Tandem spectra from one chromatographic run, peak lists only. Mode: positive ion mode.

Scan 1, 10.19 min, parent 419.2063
419.2042/100 | 401.1959/6 |
401.1584/4 | 387.1784/7 |
387.1427/10 | 359.1856/5 |
359.1453/8 | 345.1329/5 |
341.1373/7 | 327.1590/5 |
327.1225/5 | 303.3350/10 |
299.1641/4 | 299.1272/5 |
295.1330/6 | 289.2937/8 |
285.1483/5 | 285.1121/4 |
281.1172/6 | 271.1328/4 |
257.1174/5 | 253.1221/5 |
218.2244/8 | 215.1069/5 |
197.0961/4 | 163.0754/4 |
119.0858/5 | 107.0858/5

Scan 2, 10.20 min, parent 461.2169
461.2144/100 | 443.2053/7 |
429.1915/5 | 429.1530/6 |
417.1886/5 | 401.1946/4 |
401.1592/8 | 369.1329/4 |
323.1291/4 | 309.1489/4 |
303.3482/5 | 303.3269/4 |
279.1012/4 | 241.1222/4 |
231.1016/4 | 219.2318/5 |
213.0908/4 | 199.1118/4 |
189.0914/4 | 185.0962/6 |
159.0806/4 | 147.0806/4 |
135.0805/4 | 133.1012/4 |
123.0806/5 | 119.0858/4 |
95.0495/4 | 93.0704/4

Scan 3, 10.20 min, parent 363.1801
363.1777/100 | 345.1649/8 |
345.1292/5 | 331.1522/9 |
331.1147/7 | 303.3309/6 |
303.1580/10 | 303.1377/7 |
303.1206/11 | 289.1421/5 |
285.1485/8 | 285.1112/6 |
271.1331/7 | 257.1164/8 |
253.1220/5 | 243.1376/6 |
243.1021/8 | 229.1225/7 |
227.1061/5 | 225.1274/6 |
225.0911/5 | 218.1078/5 |
215.1065/6 | 211.1116/5 |
197.0964/6 | 187.1116/5 |
185.0958/5 | 173.0961/7

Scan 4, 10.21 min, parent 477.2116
477.2098/100 | 445.1831/4 |
445.1493/4 | 417.1515/3 |
371.1475/3 | 335.1656/2 |
325.1430/3 | 311.1273/3 |
303.3347/4 | 283.1332/3 |
279.1383/3 | 239.1072/3 |
225.1275/3 | 193.0858/3 |
187.1118/3 | 185.0965/3 |
173.0965/3 | 159.0810/4 |
157.1013/4 | 147.1169/3 |
123.0806/4 | 121.0649/3 |
119.0859/3 | 107.0861/3 |
95.0862/3 | 53.0234/3 |
53.0221/4 | 53.0180/3

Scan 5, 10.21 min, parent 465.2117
465.2101/100 | 447.2495/6 |
447.2179/6 | 433.1850/6 |
433.1514/7 | 323.1274/5 |
303.3375/14 | 285.1286/4 |
285.1118/5 | 253.1226/5 |
233.1169/4 | 225.1268/4 |
218.9153/12 | 217.1226/5 |
215.1063/4 | 213.0909/4 |
199.1117/6 | 175.0755/5 |
161.0960/5 | 135.0805/4 |
133.1016/4 | 123.0806/6 |
121.1017/7 | 121.0652/5 |
119.0859/4 | 107.0859/5 |
95.0861/5 | 93.0705/5

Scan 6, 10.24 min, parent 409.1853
409.1813/100 | 391.2269/13 |
391.1902/13 | 381.1699/9 |
377.1041/8 | 363.1971/13 |
349.1842/14 | 349.1446/15 |
335.1636/11 | 321.1476/10 |
307.1693/8 | 303.3315/10 |
289.1588/8 | 289.1223/8 |
271.1323/8 | 239.1068/10 |
225.1274/9 | 223.1116/9 |
201.0907/9 | 187.1116/8 |
183.1169/8 | 173.0961/11 |
171.1168/7 | 163.0751/8 |
159.1171/8 | 149.0964/8 |
145.1013/8 | 107.0859/9

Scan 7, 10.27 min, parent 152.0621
152.0622/100 | 129.1040/1 |
124.0839/2 | 124.0759/2 |
110.0687/2 | 107.0860/2 |
106.0737/2 | 96.0892/2 |
95.0858/2 | 81.0705/2 |
68.0582/1 | 61.9377/1 |
57.0778/1

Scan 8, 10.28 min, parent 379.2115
379.2102/100 | 351.1978/15 |
351.1597/16 | 347.1485/15 |
333.1848/13 | 333.1483/16 |
329.1385/11 | 319.1729/18 |
319.1536/19 | 319.1328/30 |
305.1542/13 | 305.1383/14 |
303.3441/16 | 291.1936/12 |
291.1381/18 | 273.1121/13 |
269.1172/15 | 263.1430/11 |
259.1330/12 | 255.1017/11 |
241.1220/16 | 227.1063/15 |
223.1119/12 | 213.0912/11 |
173.0962/11 | 163.0754/11 |
161.0960/11 | 105.0705/11

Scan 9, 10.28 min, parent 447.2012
447.1994/100 | 429.2271/3 |
429.1900/5 | 415.2101/3 |
415.1748/5 | 387.1801/3 |
387.1435/4 | 373.1642/3 |
369.1701/3 | 355.1177/3 |
337.1429/3 | 323.1632/3 |
309.1487/4 | 309.1120/3 |
295.1335/3 | 295.0960/3 |
281.1534/3 | 267.1380/4 |
267.1019/3 | 239.1073/3 |
211.1122/3 | 173.0964/3 |
163.0754/3 | 161.0963/3 |
121.0650/3 | 119.0859/3 |
109.0653/3 | 95.0862/3

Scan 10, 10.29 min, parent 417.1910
417.1888/100 | 399.2162/3 |
399.1805/6 | 385.1643/6 |
385.1275/3 | 371.1818/4 |
357.1685/7 | 357.1325/3 |
353.1744/3 | 343.1537/3 |
339.1594/5 | 339.1229/3 |
325.1422/5 | 311.1635/4 |
311.1276/3 | 307.1326/4 |
303.3342/3 | 297.1485/4 |
293.1536/3 | 283.1325/3 |
279.1372/4 | 269.1538/3 |
269.1169/3 | 265.1218/4 |
241.1220/3 | 237.1274/3 |
159.0803/3 | 135.0804/3

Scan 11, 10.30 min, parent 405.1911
405.1891/100 | 387.2171/4 |
387.1761/6 | 373.1649/5 |
373.1275/3 | 345.1671/7 |
345.1324/3 | 331.1530/4 |
327.1577/5 | 313.1432/4 |
299.1280/3 | 295.1328/4 |
285.1488/3 | 285.1120/4 |
281.1535/3 | 281.1172/3 |
271.1324/4 | 267.1384/5 |
253.1226/3 | 243.1014/3 |
241.1223/3 | 239.1433/3 |
239.1066/4 | 225.1272/4 |
175.0755/3 | 173.0959/3 |
135.0806/3 | 95.0861/3

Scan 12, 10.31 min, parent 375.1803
375.1791/100 | 357.2051/4 |
357.1672/9 | 343.1531/9 |
343.1160/5 | 329.1730/5 |
315.1570/12 | 315.1196/9 |
301.1416/6 | 297.1481/7 |
297.1118/5 | 287.1629/4 |
287.1280/6 | 283.1329/6 |
283.0970/5 | 269.1536/5 |
269.1175/7 | 265.1224/4 |
255.1378/7 | 255.1015/7 |
241.1225/6 | 223.1117/5 |
213.1276/5 | 213.0909/5 |
211.1121/4 | 199.1119/4 |
185.0963/5 | 161.0962/5

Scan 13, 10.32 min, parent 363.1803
363.1776/100 | 345.1659/8 |
335.1653/6 | 331.1507/8 |
331.1151/5 | 303.1747/5 |
303.1582/9 | 303.1377/7 |
303.1201/9 | 289.1425/5 |
289.1219/5 | 285.1480/6 |
285.1126/5 | 271.1324/7 |
271.0961/5 | 257.1166/6 |
243.1383/6 | 243.1019/8 |
229.1224/5 | 225.1269/5 |
225.0908/5 | 215.1068/6 |
211.1116/5 | 201.1275/5 |
201.0909/5 | 197.0966/5 |
187.1117/5 | 173.0961/5

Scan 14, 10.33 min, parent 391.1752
391.1735/100 | 373.1638/4 |
359.1466/8 | 331.1538/8 |
331.1165/4 | 317.1380/4 |
313.1432/5 | 303.3436/4 |
299.1281/6 | 285.1482/6 |
281.1174/4 | 271.1335/7 |
271.0966/5 | 267.1385/4 |
257.1171/5 | 253.1219/5 |
243.1018/4 | 239.1069/4 |
229.1222/4 | 227.1067/4 |
225.1276/4 | 217.1223/5 |
215.1072/4 | 197.0961/4 |
173.0960/5 | 161.0962/4 |
159.0807/4 | 157.1014/4

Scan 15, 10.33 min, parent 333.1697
333.1685/100 | 315.1562/7 |
305.1549/5 | 303.3342/5 |
301.1430/12 | 301.1049/6 |
287.1631/7 | 287.1276/6 |
273.1483/14 | 273.1276/5 |
273.1124/13 | 259.1328/10 |
259.0962/6 | 255.1380/9 |
245.1172/7 | 241.1221/8 |
241.0858/5 | 231.1380/5 |
231.1018/6 | 227.1430/6 |
227.1068/7 | 213.1274/9 |
213.0912/8 | 199.1119/5 |
185.1325/5 | 185.0963/7 |
171.1168/5 | 157.1012/6

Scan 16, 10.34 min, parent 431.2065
431.2043/100 | 413.2321/4 |
413.1952/7 | 413.1598/5 |
399.1784/6 | 399.1429/7 |
371.1849/5 | 371.1472/8 |
357.1692/4 | 353.1748/6 |
339.1592/6 | 339.1224/3 |
325.1798/3 | 325.1436/4 |
307.1331/4 | 303.3371/9 |
293.1534/4 | 279.1024/3 |
267.1380/3 | 251.1069/4 |
239.1065/4 | 237.1270/4 |
218.0787/7 | 189.0910/4 |
173.0960/4 | 161.0961/4 |
133.1011/4 | 107.0860/4

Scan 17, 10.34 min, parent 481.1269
481.1292/100 | 303.3429/16 |
211.1117/16 | 179.1069/19 |
171.1168/23 | 169.1019/20 |
161.0963/18 | 159.1170/29 |
157.1013/18 | 147.1170/25 |
147.0806/31 | 145.1014/28 |
143.0704/31 | 143.0527/24 |
133.1015/27 | 131.0857/30 |
119.0859/30 | 117.0703/28 |
111.0809/25 | 107.0860/28 |
105.0704/26 | 95.0860/27 |
93.0703/38 | 91.0548/19 |
81.0705/29 | 79.0548/36 |
69.0706/22 | 67.0550/22

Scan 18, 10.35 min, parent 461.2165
461.2153/100 | 443.2088/3 |
429.1894/6 | 401.1971/4 |
401.1585/4 | 383.1844/4 |
369.1684/4 | 341.1380/4 |
337.1423/3 | 323.1635/4 |
309.1482/4 | 303.3295/3 |
295.1329/4 | 251.1430/5 |
245.1172/3 | 175.1119/3 |
175.0753/3 | 173.0962/4 |
171.1168/3 | 163.0751/4 |
157.1017/5 | 147.0803/4 |
135.0807/3 | 119.0858/3 |
109.0652/4 | 107.0860/4 |
105.0705/4 | 93.0704/4

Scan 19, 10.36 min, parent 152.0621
152.0622/100 | 146.0364/1 |
134.1046/2 | 124.1204/2 |
124.0841/3 | 124.0760/2 |
111.0808/1 | 110.1049/2 |
106.0736/1 | 96.0892/1 |
81.0705/2

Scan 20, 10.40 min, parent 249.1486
249.1478/100 | 234.1401/5 |
234.1037/7 | 231.1378/12 |
221.1319/8 | 221.0961/7 |
217.1223/5 | 217.0858/6 |
213.1274/4 | 207.1167/7 |
206.1091/4 | 203.1430/4 |
203.1064/5 | 193.1012/5 |
193.0863/4 | 189.1273/11 |
189.0909/16 | 175.1117/9 |
175.0754/5 | 171.1168/5 |
165.0908/4 | 161.1324/4 |
161.0961/9 | 147.0804/5 |
133.1013/5 | 121.1014/4 |
119.0856/4 | 107.0859/4

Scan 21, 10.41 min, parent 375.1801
375.1788/100 | 357.2057/4 |
357.1684/7 | 343.1534/9 |
343.1160/5 | 329.1730/5 |
329.1358/4 | 325.1435/4 |
315.1570/11 | 315.1202/6 |
301.1425/5 | 297.1480/7 |
297.1117/4 | 287.1275/4 |
283.1324/8 | 273.1126/4 |
269.1535/6 | 269.1175/7 |
255.1379/6 | 255.1013/6 |
241.1225/5 | 227.1070/5 |
223.1117/5 | 215.1066/4 |
213.0911/4 | 211.1117/4 |
185.0963/4 | 149.0962/4

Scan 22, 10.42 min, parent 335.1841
335.1833/100 | 317.1744/5 |
317.1538/3 | 307.1695/6 |
307.1332/4 | 303.1589/5 |
303.1222/4 | 293.1533/4 |
289.1586/4 | 289.1219/3 |
279.1373/3 | 275.1638/4 |
275.1430/7 | 275.1274/7 |
275.1069/4 | 261.1272/5 |
261.1119/3 | 257.1169/4 |
247.1482/4 | 247.1115/3 |
243.1379/3 | 243.1019/4 |
229.1227/4 | 215.1063/5 |
211.1118/3 | 201.0909/4 |
187.1118/4 | 173.0961/4

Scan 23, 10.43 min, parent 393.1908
393.1894/100 | 375.2278/8 |
375.1576/7 | 361.1642/6 |
333.1855/9 | 333.1688/6 |
333.1488/8 | 333.1322/6 |
319.1330/7 | 315.1588/8 |
303.3386/11 | 291.1379/6 |
273.1483/7 | 241.1225/7 |
227.1068/7 | 219.1020/6 |
213.0914/6 | 201.0910/7 |
199.1120/8 | 185.0966/6 |
175.0756/7 | 161.0963/7 |
159.0807/7 | 145.1014/6 |
133.1012/6 | 121.0400/9 |
107.0861/8 | 95.0861/6

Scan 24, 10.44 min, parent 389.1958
389.1943/100 | 371.1834/7 |
357.1684/8 | 357.1307/7 |
343.1900/4 | 329.1732/8 |
329.1368/10 | 315.1573/6 |
315.1214/5 | 311.1630/7 |
311.1268/6 | 301.1427/5 |
297.1484/6 | 297.1123/6 |
287.1280/4 | 283.1685/5 |
283.1332/6 | 269.1530/6 |
269.1173/6 | 255.1381/5 |
255.1015/4 | 251.1068/5 |
241.1223/5 | 223.1119/5 |
209.0962/4 | 203.1540/4 |
185.0962/4 | 161.0962/4

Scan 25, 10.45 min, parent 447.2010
447.1990/100 | 415.1755/5 |
411.1807/3 | 401.1947/3 |
387.1803/4 | 373.1634/3 |
369.1692/4 | 355.1522/3 |
341.1376/3 | 323.1656/2 |
309.1478/3 | 303.3363/3 |
295.1334/4 | 281.1166/3 |
267.1382/3 | 263.1431/3 |
253.1228/3 | 239.1429/3 |
229.1222/2 | 225.1281/3 |
225.0905/3 | 211.1115/3 |
199.1118/3 | 175.1120/3 |
173.0963/4 | 161.0962/2 |
119.0858/3 | 95.0861/3

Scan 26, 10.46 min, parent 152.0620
152.0622/100 | 134.1044/1 |
124.1204/2 | 110.1050/1 |
110.0686/4 | 108.0894/1 |
106.0734/2 | 96.0893/1 |
83.0862/1 | 82.0738/1

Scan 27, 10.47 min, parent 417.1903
417.1881/100 | 399.2169/4 |
399.1808/4 | 385.1631/6 |
367.1538/3 | 357.1684/8 |
357.1329/4 | 343.1532/4 |
339.1588/6 | 325.1428/5 |
311.1638/3 | 303.3474/3 |
297.1483/4 | 297.1119/3 |
293.1536/3 | 283.1320/3 |
269.1529/3 | 269.1166/3 |
251.1426/3 | 251.1065/3 |
241.1221/3 | 237.1272/3 |
227.1066/3 | 223.1116/4 |
209.1323/3 | 147.0805/3 |
109.0651/3 | 107.0857/3

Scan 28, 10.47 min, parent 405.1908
405.1888/100 | 373.1629/7 |
373.1277/4 | 355.1539/4 |
345.1671/6 | 345.1324/5 |
327.1584/5 | 327.1217/3 |
313.1433/5 | 313.1065/3 |
309.1488/3 | 299.1638/4 |
289.2928/4 | 289.1588/3 |
285.1480/4 | 271.0963/4 |
267.1381/5 | 267.1009/3 |
253.1223/4 | 239.1427/3 |
239.1064/4 | 237.1272/3 |
225.1275/3 | 225.0913/3 |
213.0912/3 | 211.1115/4 |
143.0857/3 | 123.0807/3

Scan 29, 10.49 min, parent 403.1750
403.1737/100 | 385.2002/5 |
385.1625/6 | 371.1861/5 |
371.1477/7 | 353.1375/3 |
343.1893/4 | 343.1520/8 |
329.1748/4 | 329.1366/4 |
325.1429/4 | 311.1627/4 |
311.1275/5 | 297.1477/7 |
297.1122/4 | 283.1326/5 |
279.1383/4 | 269.1535/4 |
269.1167/4 | 265.1222/4 |
255.1375/5 | 255.1014/3 |
241.1225/4 | 237.1271/4 |
227.1068/3 | 223.1121/4 |
145.1012/3 | 119.0858/4

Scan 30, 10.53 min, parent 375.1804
375.1787/100 | 357.1664/6 |
343.1521/8 | 343.1151/4 |
329.1715/4 | 315.1578/11 |
315.1210/7 | 301.1419/7 |
301.1051/4 | 297.1480/6 |
283.1335/7 | 283.0956/4 |
273.1121/3 | 269.1526/4 |
269.1172/6 | 255.1379/6 |
255.1018/5 | 241.1225/6 |
237.1273/4 | 227.1432/3 |
227.1068/5 | 213.1274/4 |
211.1116/4 | 201.1274/3 |
199.1116/5 | 195.1169/4 |
185.0961/3 | 159.0804/4

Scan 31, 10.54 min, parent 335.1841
335.1835/100 | 317.1747/3 |
317.1541/3 | 307.1689/4 |
307.1327/4 | 303.1560/3 |
303.1208/3 | 293.1532/3 |
289.1588/3 | 275.1628/4 |
275.1435/5 | 275.1274/5 |
275.1070/4 | 275.0911/3 |
261.1639/3 | 261.1275/4 |
247.1331/3 | 247.1119/3 |
243.1382/3 | 243.1017/3 |
233.1326/2 | 229.1224/3 |
215.1072/4 | 201.0910/3 |
197.0959/2 | 187.1121/3 |
173.0965/3 | 157.1009/3

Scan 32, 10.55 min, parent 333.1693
333.1672/100 | 315.1918/3 |
315.1563/4 | 301.1430/5 |
301.1049/3 | 287.1632/4 |
287.1278/2 | 283.1329/3 |
273.1838/3 | 273.1477/8 |
273.1269/3 | 273.1112/5 |
259.1691/3 | 259.1323/4 |
255.1380/5 | 245.1167/3 |
241.1225/3 | 227.1432/4 |
227.1068/4 | 213.1274/4 |
213.0909/3 | 203.1068/2 |
199.1117/4 | 185.1325/3 |
185.0960/4 | 173.0962/3 |
171.1169/3 | 157.1013/3

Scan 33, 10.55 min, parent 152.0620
152.0622/100 | 135.1171/1 |
124.1123/1 | 124.0841/3 |
124.0760/1 | 124.0364/1 |
107.0859/1 | 96.0813/2 |
96.0531/4 | 95.0497/2 |
93.0134/1 | 82.0375/3 |
81.0705/1 | 81.0341/4

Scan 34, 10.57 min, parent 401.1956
401.1940/100 | 383.2197/4 |
383.1850/8 | 373.1641/4 |
369.1689/7 | 369.1327/6 |
355.1893/5 | 355.1533/4 |
341.1738/9 | 341.1370/6 |
327.1578/4 | 327.1225/4 |
323.1637/4 | 323.1271/4 |
313.1426/4 | 309.1479/6 |
303.3340/5 | 295.1685/4 |
295.1328/4 | 281.1533/6 |
281.1173/5 | 267.1379/5 |
267.1015/4 | 253.1223/5 |
227.1065/4 | 201.1124/5 |
197.1328/4 | 173.0965/4

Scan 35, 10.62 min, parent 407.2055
407.2045/100 | 379.1900/4 |
375.1433/5 | 361.2173/4 |
361.1794/5 | 347.1642/5 |
347.1467/4 | 319.1323/4 |
315.1219/5 | 303.3380/6 |
287.1280/5 | 269.1175/4 |
255.1377/4 | 241.1228/5 |
227.1066/4 | 213.0910/5 |
201.0906/4 | 195.1169/4 |
189.0910/4 | 185.1326/4 |
173.0965/4 | 171.1171/4 |
159.1167/5 | 159.0806/4 |
157.1013/4 | 145.1016/4 |
109.1015/4 | 107.0859/5

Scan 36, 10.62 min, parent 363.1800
363.1767/100 | 345.1678/6 |
335.1993/5 | 335.1639/5 |
331.1516/10 | 303.1740/6 |
303.1578/12 | 303.1368/7 |
303.1207/10 | 285.1475/7 |
285.1114/6 | 275.1617/5 |
271.1334/6 | 271.0952/5 |
261.1264/5 | 257.1157/7 |
243.1382/6 | 243.1006/7 |
239.1070/6 | 229.1221/6 |
225.1270/7 | 215.1065/6 |
211.1121/7 | 201.1277/5 |
201.0909/7 | 185.0955/5 |
173.0963/6 | 159.0799/5

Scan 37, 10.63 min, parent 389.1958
389.1942/100 | 371.1838/10 |
357.1691/8 | 357.1310/6 |
343.1873/5 | 339.1588/4 |
329.1717/7 | 329.1355/10 |
315.1585/4 | 311.1635/7 |
311.1276/4 | 297.1476/6 |
297.1118/5 | 283.1690/4 |
283.1318/6 | 279.1377/4 |
269.1537/5 | 269.1173/6 |
255.1378/6 | 255.1016/5 |
251.1426/5 | 241.1222/5 |
237.1271/4 | 227.1065/4 |
223.1117/4 | 209.0961/4 |
161.0961/5 | 149.0960/4

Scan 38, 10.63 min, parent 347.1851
347.1831/100 | 329.1728/12 |
315.1577/7 | 315.1205/8 |
303.3344/6 | 301.1786/7 |
301.1408/5 | 287.1629/14 |
287.1269/13 | 273.1472/7 |
273.1109/6 | 269.1537/8 |
269.1174/7 | 259.1320/7 |
255.1381/7 | 255.1016/10 |
245.1161/5 | 241.1223/8 |
227.1429/6 | 227.1068/9 |
217.1225/5 | 213.1273/6 |
213.0909/5 | 199.1118/7 |
195.1166/5 | 173.0963/5 |
171.1169/5 | 157.1013/7

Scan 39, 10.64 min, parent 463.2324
463.2309/100 | 431.2035/6 |
431.1690/12 | 421.1112/11 |
403.1740/6 | 353.1385/5 |
303.3464/6 | 293.1534/5 |
265.1224/5 | 253.1226/5 |
220.2758/7 | 209.0966/5 |
199.1121/5 | 197.0966/5 |
189.0909/5 | 187.1118/6 |
173.0965/11 | 163.0753/5 |
159.1175/5 | 151.0756/5 |
147.0804/7 | 145.1012/6 |
135.0807/7 | 133.1013/5 |
121.1016/6 | 119.0862/7 |
107.0860/5 | 93.0705/8

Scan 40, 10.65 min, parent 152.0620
152.0622/100 | 124.1125/1 |
124.0839/2 | 124.0763/2 |
111.0810/1 | 111.0446/2 |
110.1050/2 | 104.1330/1 |
95.0862/1 | 83.0497/2 |
82.0740/1 | 63.9041/1

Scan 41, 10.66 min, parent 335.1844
335.1835/100 | 317.1749/2 |
317.1543/2 | 307.1699/3 |
307.1338/3 | 303.1575/3 |
303.1227/2 | 293.1534/3 |
289.1604/3 | 289.1227/2 |
275.1640/3 | 275.1435/4 |
275.1274/4 | 275.1079/3 |
261.1488/2 | 261.1275/3 |
247.1485/3 | 243.1384/2 |
243.1018/2 | 229.1222/2 |
215.1070/3 | 211.1119/2 |
201.0912/2 | 187.1120/2 |
183.1172/2 | 173.0962/2 |
171.1172/2 | 157.1014/2

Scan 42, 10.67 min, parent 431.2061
431.2041/100 | 413.2321/4 |
413.1948/5 | 399.1801/6 |
399.1448/4 | 385.2007/3 |
371.1852/4 | 371.1478/4 |
357.1683/3 | 339.1591/4 |
325.1426/3 | 311.1641/3 |
311.1279/3 | 303.3424/6 |
299.9019/7 | 297.1485/4 |
293.1544/3 | 279.1013/3 |
265.1221/3 | 251.1430/3 |
237.1267/3 | 223.1122/3 |
219.0500/3 | 173.0960/3 |
161.0963/3 | 149.0962/3 |
147.0805/3 | 107.0859/3

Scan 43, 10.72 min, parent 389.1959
389.1942/100 | 371.1831/6 |
357.1683/6 | 357.1297/5 |
343.1901/4 | 343.1534/4 |
329.1729/8 | 329.1357/7 |
315.1563/4 | 311.1637/6 |
311.1276/4 | 303.3407/5 |
297.1483/6 | 297.1119/5 |
283.1699/4 | 283.1329/6 |
269.1540/6 | 269.1181/6 |
255.1379/5 | 251.1423/4 |
241.1222/5 | 237.1270/4 |
227.1069/6 | 223.1114/5 |
209.0961/4 | 199.1118/4 |
173.0965/4 | 119.0858/4

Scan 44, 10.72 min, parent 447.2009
447.1991/100 | 429.2277/4 |
415.1737/4 | 387.1809/4 |
373.1647/3 | 369.1698/3 |
341.1753/3 | 309.1482/3 |
303.3454/3 | 299.1277/3 |
295.1693/3 | 281.1172/3 |
255.1379/3 | 253.1226/3 |
220.0202/3 | 211.1118/3 |
201.0910/3 | 187.1116/3 |
161.0961/3 | 157.1014/3 |
135.0805/3 | 133.1013/3 |
121.0650/3 | 109.1017/2 |
109.0653/3 | 107.0858/3 |
95.0861/3 | 81.0705/3

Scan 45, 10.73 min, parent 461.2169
461.2152/100 | 429.1911/5 |
411.1811/4 | 369.1690/4 |
351.1589/3 | 323.1645/3 |
309.1481/4 | 303.3465/3 |
267.1384/4 | 265.1226/3 |
249.1278/3 | 239.1075/3 |
201.0908/4 | 191.0709/3 |
177.0911/3 | 175.1123/3 |
175.0760/4 | 173.0962/4 |
163.1119/3 | 157.1017/5 |
149.0966/4 | 147.0806/4 |
145.1014/4 | 119.0858/3 |
109.0652/4 | 107.0860/5 |
95.0861/3 | 93.0705/4

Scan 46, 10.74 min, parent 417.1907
417.1892/100 | 399.2159/3 |
399.1798/4 | 385.1637/5 |
373.1992/3 | 371.1852/3 |
357.2063/3 | 357.1683/7 |
357.1328/4 | 343.1543/4 |
339.1584/4 | 325.1435/4 |
311.1640/4 | 303.3380/4 |
297.1483/4 | 283.1331/3 |
279.1382/4 | 269.1531/3 |
269.1169/3 | 265.1224/4 |
241.1220/3 | 237.1275/3 |
225.1274/3 | 197.0965/3 |
175.0755/3 | 173.0962/3 |
119.0860/3 | 107.0860/3

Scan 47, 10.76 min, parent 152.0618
152.0622/100 | 144.9146/1 |
124.0841/3 | 111.0446/2 |
110.1051/3 | 110.0686/2 |
109.0890/1 | 108.0893/2 |
96.0894/3 | 76.0231/1

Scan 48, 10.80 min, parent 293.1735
293.1725/100 | 275.1635/3 |
275.1429/4 | 275.1273/2 |
275.1077/3 | 265.1583/6 |
265.1222/7 | 261.1484/3 |
261.1122/3 | 251.1426/5 |
251.1062/5 | 249.1273/3 |
247.1482/6 | 247.1112/3 |
237.1273/4 | 237.0909/3 |
233.1324/6 | 233.1173/5 |
233.0962/3 | 223.1117/4 |
219.1173/3 | 215.1068/2 |
201.0912/3 | 187.1119/2 |
183.1165/3 | 173.0962/3 |
159.0801/2 | 157.1012/3

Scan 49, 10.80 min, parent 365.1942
365.1936/100 | 347.2003/2 |
347.1641/3 | 337.1800/3 |
337.1430/3 | 333.1689/2 |
333.1489/2 | 333.1113/2 |
319.1705/4 | 305.1902/3 |
305.1552/6 | 305.1165/2 |
291.1742/4 | 291.1381/5 |
277.1589/3 | 277.1218/2 |
263.1434/3 | 249.1272/2 |
245.1324/3 | 237.1273/2 |
227.1065/2 | 221.1325/3 |
185.0963/2 | 175.0753/2 |
173.0959/2 | 171.1165/3 |
147.0804/2 | 145.1011/2

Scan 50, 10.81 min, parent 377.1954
377.1947/100 | 345.1692/14 |
345.1300/8 | 331.1903/6 |
331.1693/6 | 317.1746/7 |
317.1545/6 | 317.1382/10 |
303.3405/6 | 303.1587/7 |
303.1223/6 | 299.1635/8 |
285.1122/8 | 281.1534/6 |
271.1328/7 | 267.1018/6 |
257.1537/6 | 257.1183/7 |
243.1020/7 | 239.1064/7 |
215.1065/7 | 211.1117/9 |
201.0911/6 | 199.1117/8 |
173.0962/6 | 171.1171/6 |
159.1170/6 | 95.0861/6

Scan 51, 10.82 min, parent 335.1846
335.1838/100 | 317.1747/4 |
317.1541/3 | 307.1699/4 |
307.1336/4 | 303.1584/5 |
293.1175/3 | 289.1587/4 |
279.1380/3 | 275.1799/4 |
275.1641/8 | 275.1434/8 |
275.1275/5 | 275.1072/4 |
261.1484/3 | 261.1278/5 |
261.1124/4 | 257.1534/3 |
257.1174/3 | 247.1484/3 |
247.1120/4 | 243.1017/3 |
233.1325/3 | 215.1432/4 |
215.1066/4 | 201.0910/3 |
187.1119/3 | 173.0965/4

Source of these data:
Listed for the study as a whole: Synechococcus, environmental samples
Acquired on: Orbitrap QExactive HF
Preparation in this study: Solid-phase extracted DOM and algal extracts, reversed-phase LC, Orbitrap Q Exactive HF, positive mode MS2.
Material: mixture of algal extract and marine DOM
Project: DOM Interlab-LCMS 2021 - lab15
